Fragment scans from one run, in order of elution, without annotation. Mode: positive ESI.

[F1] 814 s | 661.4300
idx ProductMz I(rel)
1 626.2539 100
2 97.0742 93
3 487.0969 62
4 155.1139 45
5 421.2195 38
6 416.0781 36
7 421.4073 36
8 441.2394 36
9 253.2215 35
10 619.5278 35

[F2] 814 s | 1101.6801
idx ProductMz I(rel)
1 582.4175 100
2 582.9028 52
3 1081.7723 49
4 1061.8613 42
5 524.2686 30
6 883.5749 30
7 550.1196 29
8 966.8225 26

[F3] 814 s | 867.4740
idx ProductMz I(rel)
1 867.4783 100
2 708.4929 3
3 303.2436 3
4 839.5195 2
5 821.5279 2
6 260.1772 2
7 301.6914 2
8 115.0761 2
9 423.2957 2
10 491.3944 2
11 643.4233 2
12 850.4782 2
13 612.4597 2
14 806.3525 2
15 850.6823 2
16 167.0293 2
17 309.2209 2

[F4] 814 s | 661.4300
idx ProductMz I(rel)
1 614.6228 100
2 352.3732 88
3 392.3298 88
4 259.1329 78
5 561.4644 75
6 644.6369 69
7 364.7072 66
8 443.2718 66
9 157.1225 63
10 266.2466 63
11 524.2919 63
12 634.3303 63
13 644.4963 63
14 402.1783 56
15 539.6216 56
16 600.5397 56

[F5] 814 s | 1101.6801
idx ProductMz I(rel)
1 1061.0328 100
2 845.5866 91
3 751.4844 59
4 273.2140 56

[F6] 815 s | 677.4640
idx ProductMz I(rel)
1 677.4567 100
2 592.8989 7
3 215.1687 6
4 632.4301 6
5 252.1584 5
6 212.0717 5
7 175.1190 5
8 370.2514 5
9 580.4042 4
10 615.4526 4
11 153.1598 4
12 502.3334 3

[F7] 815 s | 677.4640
idx ProductMz I(rel)
1 677.4675 100
2 176.1374 5
3 175.1341 4
4 117.0880 4
5 637.4210 4
6 331.2414 3
7 111.1156 3
8 569.3683 3
9 157.1212 3
10 562.8382 3
11 660.5598 3
12 333.2578 3
13 585.6219 3

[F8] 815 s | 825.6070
idx ProductMz I(rel)
1 465.3546 100
2 118.0969 61
3 817.0992 40
4 224.1662 39
5 117.0987 34
6 571.4158 31
7 699.6368 31
8 679.4601 30
9 336.3143 29
10 205.1424 27
11 441.3125 27
12 483.3589 27
13 171.1347 26
14 444.8398 26
15 350.2555 25
16 97.1008 23
17 115.0816 23
18 175.1302 23
19 345.2106 23
20 407.3236 23
21 410.2856 23

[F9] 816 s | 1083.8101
idx ProductMz I(rel)
1 553.3905 100
2 554.3971 23
3 614.8923 9

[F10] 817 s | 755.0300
idx ProductMz I(rel)
1 186.1257 100
2 175.1384 41
3 215.1445 36
4 157.1064 33
5 244.1606 31
6 273.1842 22
7 621.4203 22
8 739.6404 22
9 389.2468 19
10 157.1282 16
11 177.1259 15
12 563.3943 15
13 680.4649 14
14 389.2625 13
15 679.4780 13
16 117.0865 12
17 302.2009 12
18 302.7001 12
19 233.1817 12
20 206.1446 11
21 244.1884 10
22 175.1240 9
23 604.3096 9
24 737.4972 9
25 117.1021 9
26 546.3696 8
27 302.2141 8
28 205.1505 8

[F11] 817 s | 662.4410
idx ProductMz I(rel)
1 662.4488 100
2 607.3939 22
3 551.3257 11
4 495.2717 11
5 208.8452 8
6 299.1183 7
7 461.4245 7
8 139.9126 6
9 191.1801 6
10 642.3932 6
11 591.3842 6
12 217.1949 5
13 607.3687 5
14 419.1366 5
15 462.2812 5
16 195.1273 5
17 279.0970 5
18 644.4056 5

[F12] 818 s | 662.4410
idx ProductMz I(rel)
1 551.3237 100
2 551.3427 74
3 607.3856 67
4 188.1068 57
5 525.6310 54
6 630.4055 54
7 566.6718 51
8 97.1052 44
9 313.1815 44
10 151.1119 43
11 408.2809 33
12 495.2553 33
13 607.3357 33
14 496.3230 32
15 279.0958 30
16 232.1279 29
17 495.2720 29

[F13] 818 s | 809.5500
idx ProductMz I(rel)
1 809.5491 100
2 646.9772 9
3 621.4590 5
4 719.9816 4
5 505.3474 4
6 599.5004 3
7 100.1151 3
8 782.5659 3
9 227.1982 3
10 350.2633 3
11 507.9941 3
12 641.2358 3
13 695.4243 2
14 345.1446 2
15 423.0648 2
16 641.3517 2

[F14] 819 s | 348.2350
idx ProductMz I(rel)
1 249.0794 100
2 273.0493 92
3 330.2264 92
4 179.1158 87
5 303.2691 87
6 193.0244 83
7 146.0990 79
8 291.1584 75

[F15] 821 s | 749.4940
idx ProductMz I(rel)
1 749.4873 100
2 393.1925 13
3 88.0735 13
4 534.2936 12
5 732.5873 10
6 425.3274 10
7 127.0712 9
8 283.2610 8
9 425.4026 7

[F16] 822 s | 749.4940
idx ProductMz I(rel)
1 749.4841 100
2 480.2941 17
3 233.1866 16
4 629.5683 12
5 624.4013 9
6 199.1761 8
7 537.3856 8
8 508.2957 7
9 713.3575 7
10 388.0804 7
11 311.2851 7
12 255.2344 6
13 337.2283 6
14 690.0776 6
15 705.4047 6
16 719.9974 5

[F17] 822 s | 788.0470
idx ProductMz I(rel)
1 788.0460 100
2 723.9788 8
3 669.2993 5
4 675.8098 4
5 305.1928 3
6 744.8694 3
7 778.4218 3
8 583.7230 3
9 645.3945 3
10 771.6390 3
11 140.1470 3
12 162.1295 3
13 597.8630 3
14 635.3928 3
15 458.2608 3
16 549.0226 3
17 720.4492 3
18 781.2262 3
19 144.0822 3
20 389.2125 3
21 771.5651 3

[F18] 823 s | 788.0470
idx ProductMz I(rel)
1 788.0442 100
2 501.3446 4
3 376.2649 4
4 399.2576 3
5 117.0929 3
6 681.1309 3
7 175.1319 3
8 191.1716 2
9 301.1865 2
10 244.1556 2
11 367.2045 2
12 555.4027 2
13 287.1411 2
14 693.4339 2
15 696.5010 2
16 711.1310 2

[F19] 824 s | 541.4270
idx ProductMz I(rel)
1 315.2186 100
2 191.0985 94
3 132.0756 92
4 205.1992 89
5 295.1205 86
6 418.3026 83
7 240.1555 69
8 470.2322 58
9 195.1218 50
10 343.1991 50
11 423.3599 50

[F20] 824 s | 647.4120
idx ProductMz I(rel)
1 353.0820 100
2 479.2328 55
3 283.2640 34
4 269.2485 32
5 284.2708 32
6 592.3709 30
7 338.3508 19
8 606.4518 18
9 637.1415 18
10 96.0938 17
11 254.7778 17
12 617.3818 17
13 219.1164 16
14 213.1972 15
15 227.2027 15
16 296.1680 15
17 333.3116 14
18 124.1410 14
19 256.2268 14
20 396.1562 14
21 507.3353 14
22 591.3698 14

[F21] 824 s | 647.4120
idx ProductMz I(rel)
1 647.4149 100
2 591.3570 11
3 607.4202 10
4 583.3995 8
5 178.0922 7
6 430.2531 7
7 479.2342 6
8 423.1729 6
9 602.2711 6
10 134.0993 5
11 536.3217 5
12 562.2988 5
13 182.0760 5
14 269.2516 5
15 323.2877 5
16 612.4191 5
17 173.1216 5
18 283.2668 5

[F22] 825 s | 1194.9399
idx ProductMz I(rel)
1 1194.9438 100
2 173.1562 49
3 1178.8187 11
4 1146.7026 11
5 590.2941 10
6 827.4399 10
7 223.8736 10
8 611.4189 10
9 812.0002 10

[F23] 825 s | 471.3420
idx ProductMz I(rel)
1 149.0968 100
2 389.9574 89
3 207.1076 87
4 239.1638 53
5 204.1337 38
6 234.2349 38
7 430.2227 38
8 191.1427 36
9 431.3731 36
10 302.0898 35
11 149.0376 33
12 219.1719 33
13 277.8112 33

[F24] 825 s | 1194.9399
idx ProductMz I(rel)
1 173.1522 100
2 289.2321 56
3 1179.8972 54
4 405.3085 49
5 349.2535 46
6 231.1981 44
7 1177.8635 44

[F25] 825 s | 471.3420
idx ProductMz I(rel)
1 289.1945 100
2 251.1466 55
3 425.3289 48
4 217.1070 45
5 299.2680 45
6 89.0574 34
7 409.2367 31

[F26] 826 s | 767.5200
idx ProductMz I(rel)
1 767.5239 100
2 311.3235 17
3 255.2368 12
4 664.0024 10
5 412.3250 9
6 390.2355 8
7 528.4058 8
8 722.4901 7
9 739.5484 7
10 429.1982 7
11 200.1172 7
12 554.8653 7
13 100.1124 6
14 493.4868 6
15 610.3630 6
16 623.3947 5
17 708.4782 5
18 319.2233 5
19 720.5062 5

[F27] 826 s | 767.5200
idx ProductMz I(rel)
1 767.5281 100
2 85.1088 8
3 600.3830 7
4 706.5367 6
5 334.3084 5
6 522.3826 5
7 420.0023 5
8 653.3820 4
9 750.5850 4
10 599.3710 4
11 117.0958 4
12 356.2354 4
13 279.8816 4
14 524.4734 4
15 589.2589 4

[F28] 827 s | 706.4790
idx ProductMz I(rel)
1 706.4869 100
2 663.4556 14
3 607.3842 13
4 400.0468 13
5 294.1030 10
6 596.6982 8
7 99.0830 7
8 678.4463 7
9 407.3113 6
10 411.8329 6
11 677.9852 6
12 251.1876 6
13 475.4571 6
14 551.3932 6
15 251.1174 5
16 267.1061 5
17 275.0988 5
18 412.4104 5
19 689.4957 5

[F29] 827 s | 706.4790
idx ProductMz I(rel)
1 706.4854 100
2 607.3967 19
3 636.5185 14
4 488.0814 14
5 663.4645 9
6 551.3130 9
7 157.1319 9
8 651.8123 9
9 671.7617 9
10 495.2635 7
11 535.3657 7
12 551.3451 7
13 481.3891 6
14 645.5585 6
15 584.8735 6
16 323.2914 5
17 662.2277 5
18 552.3401 5
19 155.0704 4
20 357.3845 4
21 689.6996 4

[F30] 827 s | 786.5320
idx ProductMz I(rel)
1 786.5398 100
2 620.6869 1
3 623.9595 1
4 370.1169 1

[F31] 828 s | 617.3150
idx ProductMz I(rel)
1 125.1453 100
2 115.1128 42
3 236.2401 41
4 260.1357 41
5 605.8836 39
6 115.0858 38
7 89.0616 35
8 318.2166 32
9 450.2662 32
10 600.3610 30
11 583.2167 29
12 491.3372 27

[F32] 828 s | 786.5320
idx ProductMz I(rel)
1 786.5386 100
2 570.8268 1
3 184.0861 1
4 284.1998 1
5 207.0709 1
6 177.1102 1
7 772.4988 1
8 141.1705 1
9 101.0560 1
10 390.9608 1

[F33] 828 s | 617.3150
idx ProductMz I(rel)
1 505.4998 100
2 445.2619 73
3 538.4827 61
4 574.4231 61
5 279.0893 58
6 539.4319 55
7 558.5009 55

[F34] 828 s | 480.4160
idx ProductMz I(rel)
1 210.1497 100
2 128.0711 46
3 182.1560 28
4 211.1506 17
5 100.0769 15
6 128.0770 13
7 112.0616 9
8 110.0628 8
9 111.0456 5
10 129.0604 4
11 211.1631 4

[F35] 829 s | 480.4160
idx ProductMz I(rel)
1 210.1496 100
2 128.0722 43
3 182.1562 21
4 111.0480 19
5 211.1526 9
6 100.0781 9
7 111.0412 6

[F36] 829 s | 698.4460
idx ProductMz I(rel)
1 698.4522 100
2 615.9668 10
3 599.4587 8
4 267.1715 7
5 279.0986 7
6 175.1339 6
7 624.3792 6
8 157.1239 5
9 215.1723 5
10 233.1637 5
11 355.0810 5
12 614.1193 5
13 693.3589 5
14 573.7115 5
15 657.9210 5

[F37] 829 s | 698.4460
idx ProductMz I(rel)
1 698.4520 100
2 157.1258 19
3 347.2381 18
4 482.3905 17
5 620.8287 15
6 173.1185 14
7 249.0946 14
8 281.2141 14
9 551.4939 13
10 439.2834 13
11 386.2620 12
12 99.0791 12
13 431.8077 12
14 484.6816 12
15 494.3038 12
16 653.3911 12
17 331.2640 11
18 453.3511 11
19 680.5121 11
20 477.2803 11

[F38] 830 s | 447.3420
idx ProductMz I(rel)
1 149.0239 100
2 150.0320 18
3 342.0276 11
4 343.0188 11
5 207.0380 8
6 276.1948 6
7 447.3474 6
8 341.0284 5
9 147.0655 5
10 208.0382 5

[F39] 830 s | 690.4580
idx ProductMz I(rel)
1 690.4678 100
2 505.3375 4
3 354.3569 3
4 578.9817 2
5 458.4088 2
6 396.2505 1
7 416.1891 1
8 361.9579 1
9 217.1629 1
10 401.2034 1
11 473.2612 1
12 599.8535 1
13 642.7113 1
14 103.0723 1
15 495.8764 1
16 301.1173 1
17 458.3588 1
18 645.5630 1

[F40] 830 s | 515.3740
idx ProductMz I(rel)
1 451.2070 100
2 227.1879 92
3 364.9345 88
4 316.2851 84
5 177.1215 76
6 297.2729 76
7 303.1933 76
8 327.6877 76
9 157.1205 72
10 291.2422 72

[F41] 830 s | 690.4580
idx ProductMz I(rel)
1 411.2554 100
2 545.2991 83
3 113.1302 73
4 220.1152 63
5 495.3030 58
6 425.8395 50
7 677.4410 48
8 521.3140 45
9 608.9728 45

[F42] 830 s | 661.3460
idx ProductMz I(rel)
1 489.3751 100
2 383.2818 95
3 402.1760 80
4 508.4026 66
5 616.4483 61
6 543.5542 59
7 511.3312 56
8 620.9586 56
9 626.5444 49
10 655.6147 49
11 306.2289 46
12 365.2482 44
13 541.3916 44
14 551.3293 44
15 607.3683 44
16 613.5117 44

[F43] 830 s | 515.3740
idx ProductMz I(rel)
1 389.2763 100
2 343.1119 88
3 368.2324 88
4 439.2514 83
5 402.9559 79
6 83.0814 75

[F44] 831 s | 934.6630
idx ProductMz I(rel)
1 413.2933 100
2 395.2787 29
3 616.4971 25
4 396.2792 13
5 145.0489 11
6 325.2912 10
7 413.2682 9
8 722.4121 9
9 737.5739 9
10 343.2677 9
11 115.0788 8
12 278.7100 8
13 137.1339 8
14 575.5127 8
15 801.0829 8
16 300.2275 7
17 424.3068 7
18 97.0297 7
19 486.3190 7
20 414.3001 6
21 582.6536 6
22 899.6263 6
23 229.7996 6
24 233.1678 6
25 325.2755 6
26 343.2779 6
27 539.8755 6
28 690.4807 6

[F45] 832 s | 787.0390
idx ProductMz I(rel)
1 787.0423 100
2 214.1772 15
3 628.4939 14
4 428.2796 10
5 752.6009 9
6 102.0624 7
7 624.6699 7
8 626.0405 7
9 594.9113 7
10 702.6899 7
11 125.0698 6
12 495.4150 6
13 607.4087 6
14 641.4454 6

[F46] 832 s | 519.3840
idx ProductMz I(rel)
1 207.0314 100
2 117.9583 91
3 223.0568 91
4 179.1004 79
5 489.2806 76
6 225.2484 73
7 281.0551 73
8 418.2523 73
9 237.1476 70
10 117.0967 67
11 502.4300 64
12 147.0626 61
13 275.1106 61
14 499.4807 61
15 326.9621 58
16 478.3612 58
17 237.1383 55
18 253.1901 55
19 293.2989 55
20 437.9568 55
21 477.3577 55

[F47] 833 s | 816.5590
idx ProductMz I(rel)
1 816.5643 100
2 564.7697 2
3 490.3876 2
4 637.5818 1
5 799.6448 1
6 551.7328 1
7 458.3003 1
8 728.5226 1
9 654.5876 1
10 731.5836 1

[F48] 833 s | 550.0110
idx ProductMz I(rel)
1 302.7078 100
2 468.9936 81
3 285.2232 60
4 371.2359 53
5 429.2599 51
6 437.1899 51
7 475.3276 49
8 438.7936 47
9 504.3660 47
10 83.0858 45
11 163.1479 43
12 399.0066 43
13 255.1734 38
14 532.4504 38

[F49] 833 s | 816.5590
idx ProductMz I(rel)
1 816.5616 100
2 571.4724 2
3 753.5656 1
4 433.3546 1
5 259.2132 1
6 207.0582 1
7 523.3895 1
8 602.4141 1
9 734.8840 1
10 798.5054 1
11 739.5668 1

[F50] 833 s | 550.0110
idx ProductMz I(rel)
1 186.1277 100
2 350.2241 65
3 437.7815 45
4 476.3609 42
5 493.2536 42
6 336.2078 41
7 407.3859 32
8 339.2150 30
9 493.1632 30
10 202.0528 27

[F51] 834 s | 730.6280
idx ProductMz I(rel)
1 175.1387 100
2 245.2299 69
3 498.0714 64
4 582.4891 49
5 407.3054 44
6 605.4457 42
7 557.4755 36
8 378.2525 35
9 206.1351 33
10 297.2812 33
11 484.3748 33

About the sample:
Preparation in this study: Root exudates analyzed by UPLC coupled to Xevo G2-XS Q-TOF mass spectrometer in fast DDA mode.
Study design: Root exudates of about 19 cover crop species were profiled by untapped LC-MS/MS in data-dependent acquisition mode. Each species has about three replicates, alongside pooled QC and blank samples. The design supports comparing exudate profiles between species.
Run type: pooled QC
Data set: CoverCrop RootExudates LCMS/MS DDA
Tags: cover crops
